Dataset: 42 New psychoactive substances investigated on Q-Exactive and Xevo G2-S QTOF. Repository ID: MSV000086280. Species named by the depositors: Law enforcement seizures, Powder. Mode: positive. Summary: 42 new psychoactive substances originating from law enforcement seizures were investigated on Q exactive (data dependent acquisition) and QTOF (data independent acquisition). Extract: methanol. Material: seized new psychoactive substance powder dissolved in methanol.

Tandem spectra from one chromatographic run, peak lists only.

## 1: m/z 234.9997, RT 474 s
ProductMz    I(rel)
  101.061        87
  152.949       122
  170.958       182
  192.081       153
  194.097      1000
  217.109        33

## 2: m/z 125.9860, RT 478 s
ProductMz    I(rel)
   81.071        47
   84.961       145
   96.895        30
  124.040        38
  124.078       147
  124.087      1000

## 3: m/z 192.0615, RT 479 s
ProductMz    I(rel)
   59.050        54
   82.014        57
   86.994        75
  100.025       147
  105.004        72
  110.009       116
  118.035        47
  128.019      1000
  129.022       151
  130.018       119
  146.030       228
  147.033        43
  151.035        88

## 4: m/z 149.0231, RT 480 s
ProductMz    I(rel)
   64.928       228
   82.015        39
   89.060       160
  100.025       132
  105.004        70
  105.955        59
  110.010        38
  118.035        64
  123.965      1000
  124.969        47
  128.019       331
  146.032        81
  146.982        64
  149.023        74

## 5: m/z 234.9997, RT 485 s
ProductMz    I(rel)
   66.902        32
   74.947        30
  101.061       136
  106.033        33
  111.045        41
  112.121        35
  152.949       269
  170.958       314
  192.083       143
  194.097      1000
  217.109        39

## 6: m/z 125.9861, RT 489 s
ProductMz    I(rel)
   81.071        46
   84.961       141
   90.873        33
  124.078       165
  124.089      1000

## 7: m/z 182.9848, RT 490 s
ProductMz    I(rel)
   56.966        53
   60.959        33
   72.938        37
   84.960      1000
   90.949        32
   92.117        42
   95.087        45
   98.985       336
   99.046        31
  102.971       264
  105.034        31
  107.087        35
  113.964       479
  123.082        59
  125.988       148
  127.018       103
  131.975       212
  141.960        49
  143.997       256
  155.048        39
  159.972       128

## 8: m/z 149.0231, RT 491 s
ProductMz    I(rel)
   64.928       226
   82.015        33
   86.994        39
   89.060       146
  100.025       127
  105.004        65
  105.955        52
  118.037        61
  123.965      1000
  124.970        38
  128.019       296
  146.032        68
  146.982        79
  149.024        57

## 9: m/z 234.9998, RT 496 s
ProductMz    I(rel)
   60.022        35
   87.045        56
  101.061       163
  152.947       350
  170.958       376
  192.083        80
  194.097      1000
  217.109        88

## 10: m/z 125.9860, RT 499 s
ProductMz    I(rel)
   81.071        38
   83.061        32
   84.961       136
  106.066        39
  124.041        53
  124.087      1000

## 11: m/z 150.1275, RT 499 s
ProductMz    I(rel)
   68.984        55
   82.015        94
   86.994       105
   89.060       548
  100.025       331
  105.004       202
  110.010        70
  118.035       123
  123.014        30
  128.019       806
  129.022        59
  134.062        81
  146.030       169
  148.114        53
  150.128      1000

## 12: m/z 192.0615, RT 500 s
ProductMz    I(rel)
   59.050        65
   68.984        30
   82.015        61
   86.994        71
  100.025       142
  105.004        81
  110.009       117
  118.035        56
  128.019      1000
  129.022       150
  130.018       114
  146.030       212
  151.035        89

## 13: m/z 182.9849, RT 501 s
ProductMz    I(rel)
   56.966        32
   72.938        94
   84.960      1000
   95.087        59
   98.985       386
   99.045        41
  102.972       239
  113.964       464
  123.082        46
  125.988       120
  127.017       164
  131.966        40
  131.975       230
  137.097        41
  141.961       109
  143.997       277
  159.971       162

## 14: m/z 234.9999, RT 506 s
ProductMz    I(rel)
   64.983        35
  101.061       254
  138.848        43
  152.947       362
  170.958       506
  173.083        66
  192.083       148
  194.096      1000
  217.110        86

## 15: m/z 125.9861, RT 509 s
ProductMz    I(rel)
   81.071       116
   84.961        76
  124.041        37
  124.078       164
  124.087      1000

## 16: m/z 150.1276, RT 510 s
ProductMz    I(rel)
   68.984        54
   82.015        86
   86.994       144
   89.060       491
  100.025       335
  105.004       191
  110.010        87
  118.035       151
  123.016        47
  128.019       813
  129.022        86
  134.060        95
  146.030       203
  150.128      1000

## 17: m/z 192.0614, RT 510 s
ProductMz    I(rel)
   59.050        58
   82.014        51
   86.994        72
  100.025       154
  105.004        71
  110.010       124
  118.035        59
  128.019      1000
  129.022       146
  130.018        95
  146.030       196
  147.033        33
  151.035        85

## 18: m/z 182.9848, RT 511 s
ProductMz    I(rel)
   56.966        42
   60.959        35
   72.939        42
   84.960      1000
   90.949        40
   98.985       371
  102.971       211
  113.964       510
  118.968        34
  119.088        31
  120.982        54
  123.082        51
  125.061        51
  125.988       131
  127.017       141
  131.974       224
  141.960       123
  143.997       192
  155.047        33
  159.971       138

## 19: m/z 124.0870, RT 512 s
ProductMz    I(rel)
   56.966        72
   79.019       207
   88.024       205
  106.067        46
  122.097       912
  124.087      1000

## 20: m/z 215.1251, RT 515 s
ProductMz    I(rel)
   84.960       201
   88.077        49
   92.951       107
  111.045        45
  143.998        31
  155.071       100
  173.082        61
  181.124        55
  213.162        30
  215.125      1000

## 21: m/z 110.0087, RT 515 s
ProductMz    I(rel)
   60.078        74
   69.046       351
   70.066       372
  108.082      1000

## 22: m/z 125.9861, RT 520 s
ProductMz    I(rel)
   81.071        85
   84.961        85
  124.078       133
  124.087      1000

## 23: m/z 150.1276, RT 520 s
ProductMz    I(rel)
   68.984        49
   82.015        77
   86.994       113
   89.060       428
  100.025       302
  105.004       169
  110.009        83
  118.037        95
  128.019       690
  129.021        84
  134.062       106
  135.106        46
  146.030       142
  148.114        56
  150.128      1000

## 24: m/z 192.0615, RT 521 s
ProductMz    I(rel)
   59.050        62
   82.014        55
   86.994        69
  100.025       160
  105.004        73
  110.010       122
  118.035        58
  128.019      1000
  129.022       163
  130.018       107
  146.030       227
  147.033        36
  148.029        31
  151.035        85

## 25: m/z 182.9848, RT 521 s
ProductMz    I(rel)
   56.966        36
   84.960      1000
   98.985       338
  102.971       224
  107.087        38
  113.964       431
  118.968        33
  123.082       105
  125.988       169
  127.017       163
  131.976       135
  141.960        44
  143.999       181
  155.048        50

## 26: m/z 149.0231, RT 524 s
ProductMz    I(rel)
   64.928       226
   82.015        41
   86.994        44
   89.060       150
  100.025       136
  105.004        78
  105.955        66
  110.010        39
  118.037        48
  123.965      1000
  124.969        48
  128.019       324
  146.030        76
  146.980        90
  149.025        51

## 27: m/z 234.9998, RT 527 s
ProductMz    I(rel)
   63.014        52
  101.061       311
  152.947       482
  170.960       777
  188.970        72
  192.082       120
  194.097      1000
  217.110        78

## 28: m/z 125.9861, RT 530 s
ProductMz    I(rel)
   81.071        47
   84.961        42
  124.078       135
  124.087      1000

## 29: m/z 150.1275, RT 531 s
ProductMz    I(rel)
   68.983        37
   82.014        78
   86.994       109
   89.060       436
  100.025       308
  105.004       155
  110.010        60
  118.035       124
  123.016        41
  128.021       690
  129.022        79
  134.062        62
  146.030       185
  148.114        42
  150.128      1000

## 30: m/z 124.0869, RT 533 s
ProductMz    I(rel)
   56.966        74
   79.019       177
   84.961        26
   88.024       199
  106.067        27
  122.097       823
  124.087      1000

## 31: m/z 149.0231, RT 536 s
ProductMz    I(rel)
   64.928       231
   82.015        36
   86.994        49
   89.060       124
  100.025       134
  105.004        70
  105.955        39
  110.010        43
  118.037        42
  123.965      1000
  124.969        50
  128.019       311
  146.032        63
  146.980        76
  149.025        52

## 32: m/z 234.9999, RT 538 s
ProductMz    I(rel)
  101.055        61
  101.061       317
  128.941        53
  152.947       455
  170.958       674
  172.979        85
  173.014        72
  192.081       184
  194.096      1000
  217.110        79

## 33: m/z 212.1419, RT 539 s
ProductMz    I(rel)
   84.960       681
   86.957       101
   86.965        47
   88.076       232
   88.953      1000
  102.971        53
  106.964       172
  124.976        32
  125.988       104
  129.981       113
  143.997       179
  147.990       196
  195.125        33
  212.144       645

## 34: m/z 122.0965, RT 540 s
ProductMz    I(rel)
   56.966        38
   70.014        19
   79.019       134
   83.062         7
   88.024       143
  106.066         6
  122.097      1000

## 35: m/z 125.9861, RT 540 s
ProductMz    I(rel)
   81.071        40
   83.062        52
   84.961       102
  124.087      1000

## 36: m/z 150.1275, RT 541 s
ProductMz    I(rel)
   59.050        20
   68.983        40
   73.066        21
   82.015        52
   86.994        89
   89.060       477
  100.025       254
  105.004       184
  110.010        70
  118.035       122
  123.015        22
  128.019       642
  129.020        71
  134.062        67
  146.030       173
  148.114        43
  150.128      1000

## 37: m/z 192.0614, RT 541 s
ProductMz    I(rel)
   59.050        58
   82.014        55
   86.994        79
  100.025       170
  105.004        72
  110.010       129
  118.035        56
  128.019      1000
  129.022       166
  130.017       124
  146.030       232
  147.033        36
  151.035        85

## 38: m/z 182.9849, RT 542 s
ProductMz    I(rel)
   56.966        48
   60.959        44
   84.960      1000
   95.087        38
   98.985       366
  102.972       172
  113.964       383
  123.082       113
  125.987       104
  127.017       121
  131.976       172
  141.960        49
  143.999       180
  155.048        39
  155.108        36
  159.971       123
  162.009        33
  165.092        40
  179.932        37

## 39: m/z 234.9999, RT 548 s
ProductMz    I(rel)
   52.971        57
   53.949        57
   83.087        54
  101.061       313
  111.045        62
  125.088        73
  152.947       448
  155.072        92
  170.958       726
  192.083       130
  194.096      1000
  217.109       104

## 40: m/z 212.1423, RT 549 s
ProductMz    I(rel)
   84.960       522
   86.957        46
   87.957        40
   88.076       208
   88.953      1000
  102.972        53
  106.965       138
  125.988        96
  129.981       134
  135.118        49
  143.998       156
  147.990       217
  212.143       791

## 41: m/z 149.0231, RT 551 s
ProductMz    I(rel)
   59.050        33
   64.928       211
   73.066        40
   82.015        36
   86.994        56
   89.060       138
  100.025       120
  105.004        65
  105.955        55
  118.037        52
  123.965      1000
  124.969        35
  128.021       290
  135.106        33
  146.030        65
  146.982        64
  149.025        58

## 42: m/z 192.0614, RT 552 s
ProductMz    I(rel)
   59.050        52
   68.984        31
   82.014        53
   86.994        73
  100.025       161
  105.004        72
  110.010       117
  118.035        51
  128.019      1000
  129.022       163
  130.017       107
  146.030       209
  147.031        42
  151.035       101

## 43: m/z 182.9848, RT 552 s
ProductMz    I(rel)
   56.966        44
   84.961      1000
   98.985       340
  102.971       224
  113.965       317
  123.082        95
  125.987        92
  127.017       125
  131.976       156
  141.960        59
  143.999       199
  155.048        31
  159.971        50
  165.093        51

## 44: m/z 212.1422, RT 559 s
ProductMz    I(rel)
   84.960       551
   86.957        50
   86.965        35
   88.076       227
   88.953      1000
   89.061        45
   93.071        30
   99.045        34
  102.972       111
  106.964       208
  125.987        82
  129.981       138
  143.999       109
  147.990       178
  171.151        33
  212.143       731

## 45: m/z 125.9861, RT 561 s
ProductMz    I(rel)
   81.071        56
   83.062        39
   84.961        48
  124.078       173
  124.087      1000

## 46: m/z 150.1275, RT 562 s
ProductMz    I(rel)
   68.984        45
   82.015        66
   86.994       110
   89.060       384
  100.025       260
  105.004       135
  110.010        76
  118.035       113
  123.015        21
  128.019       606
  129.022        55
  134.060        85
  135.106        41
  146.030       152
  148.114        20
  150.128      1000

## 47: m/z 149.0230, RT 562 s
ProductMz    I(rel)
   64.929       251
   73.066        45
   82.015        45
   86.994        53
   89.060       137
  100.026       149
  105.004        75
  105.955        63
  110.010        37
  118.037        59
  123.965      1000
  124.969        53
  128.019       384
  146.030       107
  146.981        81
  147.092        32
  149.024        72

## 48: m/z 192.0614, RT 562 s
ProductMz    I(rel)
   59.050        47
   68.984        32
   82.015        50
   86.994        68
  100.025       163
  105.004        80
  110.010       119
  118.035        51
  128.019      1000
  129.022       166
  130.017       103
  146.030       230
  147.033        37
  148.029        31
  151.035        92

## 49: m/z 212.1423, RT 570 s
ProductMz    I(rel)
   59.050        35
   84.960       581
   86.957        95
   88.076       244
   88.953      1000
  102.972        93
  106.965       166
  124.975        50
  125.988        98
  129.981       110
  143.998       138
  147.992       201
  171.152        32
  195.141        40
  212.143       834

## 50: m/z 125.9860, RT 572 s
ProductMz    I(rel)
   81.071        49
   84.961       107
  124.078       148
  124.089      1000

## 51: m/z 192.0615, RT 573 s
ProductMz    I(rel)
   59.050        60
   82.014        52
   86.994        71
  100.025       148
  105.004        76
  110.010       116
  118.035        51
  128.019      1000
  129.022       153
  130.017       112
  146.030       233
  147.033        41
  151.035        83

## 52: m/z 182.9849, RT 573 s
ProductMz    I(rel)
   56.966        47
   84.960      1000
   95.087        31
   98.985       322
  102.972       173
  113.964       272
  120.982        41
  123.082        32
  125.061        36
  125.988       102
  127.017       106
  131.976       102
  141.960        42
  143.997       175
  159.971        45

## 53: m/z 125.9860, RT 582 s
ProductMz    I(rel)
   81.071        41
   83.062        35
   84.961       107
  124.078       158
  124.087      1000

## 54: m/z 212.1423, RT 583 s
ProductMz    I(rel)
   84.960       573
   86.957        51
   86.965        46
   88.076       240
   88.953      1000
   89.061        35
  102.972        53
  106.965       187
  125.987        44
  129.981        88
  143.999       158
  147.992       216
  212.143       802

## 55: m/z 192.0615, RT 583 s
ProductMz    I(rel)
   59.050        49
   82.015        58
   86.994        77
  100.025       148
  105.004        76
  110.009       130
  118.035        50
  128.019      1000
  129.022       180
  130.018       110
  146.030       233
  151.035        99

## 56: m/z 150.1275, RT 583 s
ProductMz    I(rel)
   68.983        36
   82.015        68
   86.994        94
   89.060       384
  100.025       256
  105.004       133
  110.010        65
  118.035        75
  123.015        36
  128.019       594
  129.022        67
  134.060        73
  146.030       148
  148.114        41
  150.128      1000

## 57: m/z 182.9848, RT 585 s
ProductMz    I(rel)
   56.966        33
   60.959        37
   72.938        36
   84.960      1000
   95.087        36
   98.985       369
  102.972       150
  113.964       277
  116.973        40
  118.969        34
  120.982        35
  123.081        45
  125.988        57
  127.016        86
  131.975        77
  141.960        59
  143.998       162
  155.048        52
  159.971        44
  162.009        30

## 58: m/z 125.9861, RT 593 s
ProductMz    I(rel)
   81.071        51
   84.961        53
  124.078       126
  124.087      1000

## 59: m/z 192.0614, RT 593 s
ProductMz    I(rel)
   59.050        57
   68.984        34
   82.015        52
   86.993        72
  100.025       155
  105.004        73
  110.010       120
  118.035        52
  128.019      1000
  129.020       151
  130.017       125
  146.030       231
  147.033        44
  151.035        90

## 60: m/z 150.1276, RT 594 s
ProductMz    I(rel)
   68.983        20
   82.015        54
   86.994        75
   89.060       292
  100.025       243
  105.004       124
  110.010        67
  118.035        96
  123.015        37
  128.019       602
  129.022        62
  134.061        67
  135.106        38
  146.030       158
  148.114        48
  150.128      1000

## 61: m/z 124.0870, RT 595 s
ProductMz    I(rel)
   56.966        48
   79.019       217
   83.062        44
   88.024       224
  122.097      1000
  124.087       895

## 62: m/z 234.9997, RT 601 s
ProductMz    I(rel)
   51.916        50
   59.050        64
   62.922        59
   70.997        60
   92.117        93
  101.061       198
  152.947       504
  170.958      1000
  193.975        71
  194.097       936
  217.109        87
  230.919        70

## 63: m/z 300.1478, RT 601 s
ProductMz    I(rel)
   52.982        50
   89.061       142
  113.896        58
  238.839        78
  273.879        71
  283.179       137
  300.148      1000
